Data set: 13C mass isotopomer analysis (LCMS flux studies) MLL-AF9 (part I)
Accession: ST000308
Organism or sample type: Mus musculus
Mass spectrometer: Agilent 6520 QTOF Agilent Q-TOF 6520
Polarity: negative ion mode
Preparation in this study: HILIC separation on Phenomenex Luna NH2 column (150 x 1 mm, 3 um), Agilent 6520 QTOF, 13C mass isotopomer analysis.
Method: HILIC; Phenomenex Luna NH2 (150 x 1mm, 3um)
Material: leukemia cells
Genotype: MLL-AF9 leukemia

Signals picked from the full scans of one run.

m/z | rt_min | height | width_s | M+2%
207.068 | 21.90 | 1.6e3 | 136 | -
388.129 | 21.96 | 1.2e3 | 59 | -
338.898 | 21.98 | 1.9e3 | 7 | -
275.933 | 22.00 | 2.0e3 | 112 | -
307.079 | 22.01 | 1.7e3 | 17 | -
196.902 | 22.03 | 2.0e3 | 144 | -
434.891 | 22.03 | 1.9e3 | 52 | -
174.952 | 22.05 | 2.8e3 | 177 | -
381.908 | 22.06 | 1.7e3 | 9 | -
261.057 | 22.06 | 1.5e3 | 34 | -
249.035 | 22.08 | 2.0e3 | 75 | -
234.920 | 22.08 | 1.7e3 | 7 | -
362.894 | 22.10 | 1.7e3 | 49 | -
174.955 | 22.11 | 2.4e3 | 5 | -
261.054 | 22.16 | 1.4e3 | 45 | -
381.904 | 22.20 | 1.8e3 | 47 | -
434.893 | 22.28 | 1.8e3 | 18 | -
470.253 | 22.28 | 1.3e3 | 56 | -
382.902 | 22.35 | 1.2e3 | 190 | -
174.954 | 22.46 | 2.6e3 | 49 | -
144.868 | 22.48 | 4.3e3 | 355 | -
329.920 | 22.50 | 4.0e3 | 273 | -
288.908 | 22.51 | 1.4e3 | 60 | -
422.105 | 22.51 | 1.3e3 | 23 | -
434.891 | 22.58 | 1.9e3 | 47 | -
156.943 | 22.66 | 1.3e3 | 75 | -
314.904 | 22.75 | 5.6e3 | 361 | -
329.088 | 22.81 | 1.3e3 | 9 | -
198.952 | 22.83 | 2.8e3 | 323 | -
307.077 | 22.85 | 1.7e3 | 83 | -
234.924 | 22.86 | 2.4e3 | 9 | -
442.867 | 22.88 | 1.2e3 | 124 | -
362.894 | 22.91 | 1.6e3 | 111 | -
380.904 | 22.95 | 5.9e3 | 281 | -
156.947 | 22.95 | 1.4e3 | 14 | -
263.003 | 22.95 | 1.3e3 | 24 | -
484.877 | 22.96 | 1.7e3 | 151 | -
318.886 | 22.98 | 1.9e3 | 273 | -
207.067 | 23.00 | 2.1e3 | 70 | -
275.933 | 23.01 | 2.0e3 | 41 | -
331.917 | 23.16 | 4.0e3 | 408 | -
805.990 | 23.16 | 2.5e3 | 12 | -
957.970 | 23.16 | 2.3e3 | 454 | -
441.870 | 23.18 | 1.8e3 | 198 | -
195.809 | 23.18 | 1.3e3 | 28 | -
174.984 | 23.20 | 1.3e3 | 11 | -
544.844 | 23.20 | 1.3e3 | 119 | -
174.955 | 23.23 | 2.8e3 | 10 | -
440.870 | 23.25 | 4.5e3 | 317 | -
439.874 | 23.25 | 2.3e3 | 247 | -
313.907 | 23.30 | 3.4e3 | 286 | -
329.092 | 23.30 | 1.2e3 | 23 | -
307.077 | 23.33 | 1.6e3 | 74 | -
249.036 | 23.33 | 1.5e3 | 27 | -
157.120 | 23.41 | 1.6e3 | 9 | -
434.891 | 23.46 | 1.6e3 | 113 | -
214.913 | 23.61 | 3.1e3 | 213 | -
134.893 | 23.61 | 1.3e3 | 83 | -
275.933 | 23.63 | 1.9e3 | 43 | -
209.933 | 23.86 | 1.3e3 | 70 | -
119.034 | 23.90 | 2.0e3 | 120 | -
275.932 | 23.91 | 1.6e3 | 8 | -
396.863 | 23.95 | 2.5e3 | 227 | -
338.895 | 23.95 | 2.4e3 | 213 | -
337.896 | 23.96 | 3.1e3 | 258 | -
981.020 | 23.96 | 2.6e3 | 217 | -
311.910 | 24.06 | 3.4e3 | 269 | -
275.933 | 24.06 | 1.8e3 | 45 | -
214.912 | 24.13 | 2.7e3 | 150 | -
263.004 | 24.15 | 1.5e3 | 58 | -
248.971 | 24.21 | 1.4e3 | 110 | -
128.891 | 24.21 | 1.2e3 | 30 | -
329.091 | 24.30 | 1.3e3 | 52 | -
503.274 | 24.33 | 1.3e3 | 39 | -
209.931 | 24.41 | 1.3e3 | 32 | -
119.032 | 24.43 | 1.7e3 | 7 | -
283.262 | 24.45 | 1.5e3 | 71 | -
441.867 | 24.45 | 1.4e3 | 12 | -
249.036 | 24.45 | 1.4e3 | 60 | -
307.078 | 24.71 | 1.3e3 | 26 | -
234.921 | 24.76 | 2.7e3 | 199 | -
275.934 | 24.76 | 1.5e3 | 18 | -
195.031 | 24.80 | 1.4e3 | 64 | -
263.002 | 24.90 | 1.5e3 | 28 | -
503.274 | 24.93 | 1.5e3 | 35 | -
283.263 | 25.01 | 1.3e3 | 69 | -
275.931 | 25.03 | 1.6e3 | 9 | -
487.280 | 25.06 | 1.3e3 | 11 | -
487.278 | 25.16 | 1.3e3 | 71 | -
292.889 | 25.18 | 2.0e3 | 150 | -
196.902 | 25.25 | 2.0e3 | 233 | -
263.005 | 25.40 | 1.4e3 | 41 | -
329.092 | 25.41 | 1.3e3 | 43 | -
315.904 | 25.48 | 1.3e3 | 56 | -
275.933 | 25.51 | 1.6e3 | 53 | -
441.870 | 25.55 | 1.7e3 | 69 | -
249.037 | 25.55 | 1.5e3 | 48 | -
288.911 | 25.56 | 1.6e3 | 10 | -
307.077 | 25.56 | 1.2e3 | 39 | -
313.907 | 26.03 | 2.9e3 | 39 | -
335.900 | 26.05 | 3.5e3 | 167 | -
439.874 | 26.06 | 2.0e3 | 35 | -
209.932 | 26.06 | 1.3e3 | 106 | -
198.952 | 26.08 | 2.0e3 | 39 | -
249.038 | 26.11 | 1.5e3 | 18 | -
119.033 | 26.15 | 2.0e3 | 51 | -
274.879 | 26.16 | 1.4e3 | 51 | -
263.003 | 26.21 | 1.6e3 | 52 | -
173.956 | 26.23 | 3.8e3 | 292 | -
275.934 | 26.25 | 1.7e3 | 39 | -
315.905 | 26.25 | 1.3e3 | 18 | -
234.921 | 26.30 | 2.7e3 | 56 | -
136.935 | 26.31 | 6.0e3 | 233 | -
210.930 | 26.31 | 4.6e3 | 321 | -
286.910 | 26.31 | 3.6e3 | 216 | -
174.954 | 26.31 | 3.5e3 | 183 | -
310.901 | 26.31 | 1.5e3 | 27 | -
233.923 | 26.33 | 2.7e3 | 275 | -
156.943 | 26.33 | 2.0e3 | 132 | -
437.106 | 26.33 | 1.3e3 | 10 | -
288.908 | 26.35 | 2.0e3 | 102 | -
543.277 | 26.35 | 1.3e3 | 12 | -
331.097 | 26.36 | 1.3e3 | 31 | -
292.889 | 26.38 | 3.2e3 | 35 | -
155.945 | 26.40 | 2.4e3 | 137 | -
634.262 | 26.40 | 1.4e3 | 4 | -
591.249 | 26.41 | 1.4e3 | 6 | -
261.055 | 26.41 | 1.4e3 | 26 | -
545.277 | 26.41 | 1.2e3 | 18 | -
707.352 | 26.43 | 2.8e3 | 26 | -
160.840 | 26.43 | 2.7e3 | 200 | -
162.838 | 26.43 | 2.7e3 | 39 | -
721.345 | 26.43 | 2.2e3 | 18 | -
717.343 | 26.43 | 1.3e3 | 6 | -
219.844 | 26.43 | 1.3e3 | 31 | -
682.318 | 26.45 | 2.1e3 | 21 | -
678.314 | 26.45 | 2.1e3 | 17 | -
621.278 | 26.45 | 2.0e3 | 12 | -
694.321 | 26.45 | 1.7e3 | 10 | -
650.287 | 26.45 | 1.4e3 | 8 | -
619.298 | 26.45 | 1.4e3 | 9 | -
638.295 | 26.45 | 1.3e3 | 10 | -
268.154 | 26.46 | 2.9e3 | 6 | -
703.336 | 26.46 | 2.4e3 | 11 | -
676.327 | 26.46 | 1.7e3 | 20 | -
874.389 | 26.46 | 1.6e3 | 8 | -
683.330 | 26.46 | 1.5e3 | 41 | -
720.348 | 26.46 | 1.4e3 | 11 | -
840.385 | 26.46 | 1.3e3 | 7 | -
705.343 | 26.48 | 2.8e3 | 18 | -
680.318 | 26.48 | 2.6e3 | 23 | -
737.351 | 26.48 | 2.0e3 | 13 | -
738.347 | 26.48 | 1.9e3 | 10 | -
648.298 | 26.48 | 1.9e3 | 12 | -
736.353 | 26.48 | 1.8e3 | 11 | -
695.332 | 26.48 | 1.7e3 | 41 | -
876.385 | 26.48 | 1.4e3 | 8 | -
699.332 | 26.48 | 1.3e3 | 9 | -
693.335 | 26.50 | 2.5e3 | 19 | -
711.333 | 26.50 | 1.9e3 | 17 | -
681.336 | 26.50 | 1.9e3 | 30 | -
692.333 | 26.50 | 1.8e3 | 7 | -
646.313 | 26.50 | 1.3e3 | 13 | -
530.283 | 26.50 | 1.3e3 | 12 | -
647.342 | 26.50 | 1.3e3 | 11 | -
662.316 | 26.51 | 2.5e3 | 13 | -
739.354 | 26.51 | 2.0e3 | 25 | 69
855.426 | 26.51 | 1.8e3 | 22 | -
634.273 | 26.51 | 1.5e3 | 11 | -
781.381 | 26.51 | 1.5e3 | 19 | -
871.420 | 26.51 | 1.3e3 | 10 | -
534.214 | 26.51 | 1.2e3 | 10 | -
661.370 | 26.53 | 2.7e3 | 48 | -
709.351 | 26.53 | 2.2e3 | 30 | -
696.324 | 26.53 | 1.8e3 | 23 | -
488.263 | 26.53 | 1.6e3 | 20 | -
648.308 | 26.53 | 1.4e3 | 17 | -
856.412 | 26.53 | 1.4e3 | 20 | -
795.377 | 26.53 | 1.2e3 | 18 | -
293.175 | 26.55 | 5.0e3 | 7 | -
171.138 | 26.55 | 1.8e3 | 15 | -
725.349 | 26.55 | 1.8e3 | 29 | -
767.368 | 26.55 | 1.6e3 | 17 | -
550.123 | 26.55 | 1.6e3 | 6 | -
838.413 | 26.55 | 1.6e3 | 7 | -
165.040 | 26.55 | 1.5e3 | 8 | -
771.362 | 26.55 | 1.3e3 | 13 | -
712.324 | 26.55 | 1.3e3 | 16 | -
885.409 | 26.55 | 1.3e3 | 16 | -
677.338 | 26.56 | 2.1e3 | 27 | -
710.344 | 26.56 | 1.7e3 | 11 | -
949.434 | 26.56 | 1.6e3 | 21 | -
811.402 | 26.56 | 1.5e3 | 13 | -
698.339 | 26.56 | 1.5e3 | 39 | -
329.149 | 26.56 | 1.4e3 | 5 | -
513.292 | 26.58 | 2.8e3 | 21 | -
662.327 | 26.58 | 2.1e3 | 9 | -
678.328 | 26.58 | 1.3e3 | 25 | -
663.345 | 26.60 | 3.2e3 | 54 | -
857.415 | 26.60 | 2.0e3 | 23 | -
675.344 | 26.60 | 1.8e3 | 5 | -
769.363 | 26.60 | 1.7e3 | 14 | -
713.337 | 26.60 | 1.6e3 | 29 | -
754.372 | 26.60 | 1.5e3 | 10 | -
837.422 | 26.61 | 2.7e3 | 26 | 70
527.277 | 26.61 | 2.1e3 | 57 | -
947.435 | 26.61 | 1.7e3 | 18 | -
812.401 | 26.61 | 1.4e3 | 13 | -
255.821 | 26.61 | 1.3e3 | 36 | -
474.232 | 26.61 | 1.3e3 | 12 | -
489.273 | 26.63 | 3.2e3 | 52 | -
691.344 | 26.63 | 2.9e3 | 36 | -
755.372 | 26.63 | 2.6e3 | 32 | 50
503.272 | 26.65 | 4.1e3 | 55 | -
929.432 | 26.65 | 2.0e3 | 24 | -
690.349 | 26.65 | 1.9e3 | 38 | -
679.341 | 26.65 | 1.8e3 | 32 | -
487.649 | 26.65 | 1.7e3 | 5 | -
873.406 | 26.65 | 1.6e3 | 32 | -
666.322 | 26.65 | 1.6e3 | 34 | -
859.397 | 26.65 | 1.2e3 | 33 | -
1002.329 | 26.66 | 2.7e3 | 8 | -
195.809 | 26.66 | 2.3e3 | 48 | -
727.353 | 26.66 | 2.1e3 | 42 | -
330.972 | 26.66 | 2.0e3 | 6 | -
875.404 | 26.66 | 1.9e3 | 29 | -
976.307 | 26.66 | 1.7e3 | 7 | -
791.351 | 26.66 | 1.4e3 | 41 | -
315.254 | 26.68 | 2.6e3 | 6 | -
351.228 | 26.68 | 2.2e3 | 6 | -
505.270 | 26.68 | 2.0e3 | 49 | -
199.804 | 26.68 | 1.8e3 | 23 | -
445.223 | 26.68 | 1.5e3 | 28 | -
965.426 | 26.68 | 1.3e3 | 18 | -
273.153 | 26.70 | 4.6e3 | 10 | -
689.349 | 26.70 | 3.3e3 | 36 | -
197.807 | 26.70 | 3.1e3 | 54 | -
500.655 | 26.70 | 3.0e3 | 8 | -
753.375 | 26.70 | 2.7e3 | 30 | -
486.249 | 26.70 | 2.7e3 | 62 | -
931.427 | 26.70 | 2.0e3 | 22 | -
811.412 | 26.70 | 1.5e3 | 26 | -
847.396 | 26.70 | 1.4e3 | 24 | -
646.310 | 26.70 | 1.4e3 | 19 | -
1052.337 | 26.71 | 2.0e3 | 10 | -
677.333 | 26.71 | 1.6e3 | 22 | -
930.430 | 26.71 | 1.4e3 | 23 | -
119.029 | 26.71 | 1.4e3 | 14 | -
513.661 | 26.71 | 1.4e3 | 6 | -
789.356 | 26.71 | 1.3e3 | 27 | -
501.264 | 26.73 | 3.6e3 | 55 | -
488.270 | 26.73 | 2.3e3 | 39 | -
380.973 | 26.73 | 1.8e3 | 7 | -
358.155 | 26.73 | 1.8e3 | 56 | -
525.663 | 26.73 | 1.7e3 | 6 | -
274.145 | 26.73 | 1.5e3 | 10 | -
530.293 | 26.73 | 1.5e3 | 55 | -
444.970 | 26.73 | 1.4e3 | 6 | -
501.663 | 26.75 | 5.1e3 | 6 | -
697.344 | 26.75 | 2.9e3 | 49 | -
471.257 | 26.75 | 1.5e3 | 23 | -
1004.338 | 26.76 | 4.4e3 | 8 | 25
515.280 | 26.76 | 4.2e3 | 54 | -
635.349 | 26.76 | 1.7e3 | 18 | -
1128.106 | 26.76 | 1.6e3 | 7 | -
494.969 | 26.78 | 1.5e3 | 7 | -
417.184 | 26.78 | 1.3e3 | 10 | -
477.262 | 26.78 | 1.3e3 | 30 | -
699.346 | 26.80 | 2.4e3 | 35 | -
460.229 | 26.80 | 2.0e3 | 51 | -
393.030 | 26.81 | 2.7e3 | 11 | -
363.053 | 26.81 | 2.2e3 | 8 | -
679.325 | 26.81 | 1.9e3 | 8 | -
349.073 | 26.81 | 1.7e3 | 12 | -
365.099 | 26.81 | 1.3e3 | 7 | -
455.132 | 26.83 | 3.7e3 | 11 | 60
679.218 | 26.83 | 2.4e3 | 8 | -
664.331 | 26.83 | 2.2e3 | 31 | -
515.676 | 26.83 | 2.2e3 | 7 | -
562.119 | 26.83 | 2.1e3 | 9 | -
519.267 | 26.83 | 1.9e3 | 25 | -
429.007 | 26.83 | 1.5e3 | 13 | -
681.216 | 26.83 | 1.4e3 | 6 | -
227.200 | 26.85 | 4.0e3 | 8 | -
265.147 | 26.85 | 3.9e3 | 7 | -
513.294 | 26.85 | 3.6e3 | 43 | -
446.020 | 26.85 | 2.4e3 | 10 | -
562.125 | 26.85 | 1.9e3 | 10 | -
504.271 | 26.85 | 1.6e3 | 37 | -
544.964 | 26.85 | 1.4e3 | 8 | -
480.970 | 26.85 | 1.3e3 | 5 | -
470.254 | 26.86 | 4.5e3 | 117 | -
529.287 | 26.86 | 3.3e3 | 61 | -
267.170 | 26.86 | 2.5e3 | 12 | -
303.146 | 26.86 | 1.8e3 | 11 | -
446.230 | 26.86 | 1.7e3 | 40 | -
729.353 | 26.86 | 1.5e3 | 34 | -
487.280 | 26.88 | 5.3e3 | 52 | -
517.269 | 26.88 | 2.7e3 | 45 | -
279.231 | 26.88 | 2.0e3 | 9 | -
365.091 | 26.88 | 1.7e3 | 5 | -
239.059 | 26.90 | 5.2e3 | 9 | -
297.152 | 26.90 | 5.1e3 | 7 | -
241.216 | 26.90 | 3.3e3 | 8 | -
353.014 | 26.90 | 3.2e3 | 10 | 51
403.046 | 26.90 | 2.6e3 | 9 | -
423.078 | 26.90 | 2.2e3 | 8 | -
415.177 | 26.90 | 1.9e3 | 53 | -
543.285 | 26.90 | 1.5e3 | 8 | -
504.264 | 26.90 | 1.5e3 | 22 | -
620.296 | 26.90 | 1.5e3 | 44 | -
403.184 | 26.90 | 1.4e3 | 27 | -
223.027 | 26.91 | 4.9e3 | 10 | -
236.178 | 26.91 | 1.5e3 | 6 | -
472.247 | 26.93 | 2.8e3 | 63 | -
543.290 | 26.93 | 1.7e3 | 28 | -
531.284 | 26.95 | 2.0e3 | 58 | -
401.194 | 26.95 | 1.9e3 | 29 | -
490.267 | 26.95 | 1.2e3 | 43 | -
388.130 | 26.96 | 2.6e3 | 36 | -
635.353 | 26.96 | 1.8e3 | 27 | -
644.960 | 26.96 | 1.4e3 | 9 | -
423.066 | 26.98 | 2.8e3 | 8 | -
499.279 | 26.98 | 2.3e3 | 50 | -
330.080 | 26.98 | 1.6e3 | 19 | -
119.032 | 26.98 | 1.6e3 | 36 | -
351.223 | 26.98 | 1.4e3 | 12 | -
328.170 | 26.98 | 1.4e3 | 6 | -
500.267 | 26.98 | 1.4e3 | 43 | -
293.176 | 27.00 | 3.5e3 | 12 | -
458.221 | 27.00 | 2.2e3 | 40 | -
331.917 | 27.00 | 1.5e3 | 25 | -
314.901 | 27.00 | 1.4e3 | 19 | -
389.125 | 27.00 | 1.4e3 | 27 | -
249.159 | 27.01 | 4.3e3 | 13 | -
501.103 | 27.01 | 2.3e3 | 7 | -
981.016 | 27.01 | 1.5e3 | 16 | -
261.056 | 27.01 | 1.5e3 | 26 | -
471.252 | 27.01 | 1.5e3 | 9 | -
417.187 | 27.01 | 1.4e3 | 31 | -
431.176 | 27.01 | 1.3e3 | 24 | -
372.134 | 27.01 | 1.3e3 | 80 | -
281.248 | 27.03 | 5.9e3 | 10 | -
694.956 | 27.03 | 1.6e3 | 6 | -
317.098 | 27.03 | 1.3e3 | 14 | -
514.284 | 27.03 | 1.3e3 | 8 | -
463.033 | 27.05 | 3.7e3 | 11 | -
425.057 | 27.05 | 3.6e3 | 8 | 47
331.105 | 27.05 | 2.8e3 | 26 | -
276.931 | 27.05 | 2.8e3 | 27 | -
449.035 | 27.05 | 2.1e3 | 9 | -
329.092 | 27.05 | 2.1e3 | 27 | -
424.045 | 27.05 | 1.9e3 | 7 | -
424.093 | 27.05 | 1.4e3 | 31 | -
473.248 | 27.05 | 1.4e3 | 12 | -
191.054 | 27.05 | 1.3e3 | 8 | -
347.105 | 27.06 | 5.2e3 | 6 | -
271.156 | 27.06 | 3.5e3 | 23 | -
269.246 | 27.06 | 2.8e3 | 10 | -
650.140 | 27.06 | 2.8e3 | 23 | -
307.194 | 27.06 | 2.1e3 | 7 | -
460.222 | 27.06 | 1.8e3 | 9 | -
273.153 | 27.06 | 1.6e3 | 19 | -
474.231 | 27.08 | 1.7e3 | 34 | -
497.284 | 27.08 | 1.6e3 | 16 | -
340.198 | 27.08 | 1.6e3 | 8 | -
397.008 | 27.08 | 1.5e3 | 12 | -
599.318 | 27.08 | 1.4e3 | 10 | -
956.974 | 27.08 | 1.2e3 | 85 | -
332.915 | 27.10 | 2.2e3 | 30 | -
274.051 | 27.13 | 2.0e3 | 32 | -
513.067 | 27.16 | 3.0e3 | 10 | -
468.232 | 27.16 | 1.5e3 | 14 | -
195.032 | 27.16 | 1.3e3 | 27 | -
569.096 | 27.18 | 2.5e3 | 32 | -
525.120 | 27.20 | 2.9e3 | 11 | -
587.106 | 27.20 | 2.7e3 | 28 | -
348.089 | 27.20 | 1.9e3 | 8 | -
559.176 | 27.20 | 1.8e3 | 14 | -
371.090 | 27.20 | 1.7e3 | 14 | -
456.236 | 27.20 | 1.5e3 | 35 | -
650.204 | 27.20 | 1.5e3 | 6 | -
347.088 | 27.21 | 5.6e3 | 7 | 43
387.062 | 27.21 | 5.0e3 | 11 | -
517.259 | 27.23 | 1.7e3 | 12 | -
463.043 | 27.23 | 1.4e3 | 7 | -
649.208 | 27.25 | 2.2e3 | 19 | -
483.254 | 27.25 | 1.8e3 | 17 | -
944.525 | 27.26 | 1.8e3 | 11 | -
661.371 | 27.26 | 1.3e3 | 16 | -
400.059 | 27.26 | 1.3e3 | 9 | -
913.490 | 27.26 | 1.3e3 | 10 | -
570.099 | 27.26 | 1.3e3 | 30 | -
482.755 | 27.28 | 1.8e3 | 14 | -
471.103 | 27.28 | 1.4e3 | 14 | -
623.086 | 27.30 | 1.5e3 | 14 | -
999.516 | 27.30 | 1.3e3 | 18 | -
483.134 | 27.31 | 3.8e3 | 28 | -
957.250 | 27.31 | 2.8e3 | 20 | -
967.522 | 27.31 | 2.1e3 | 74 | -
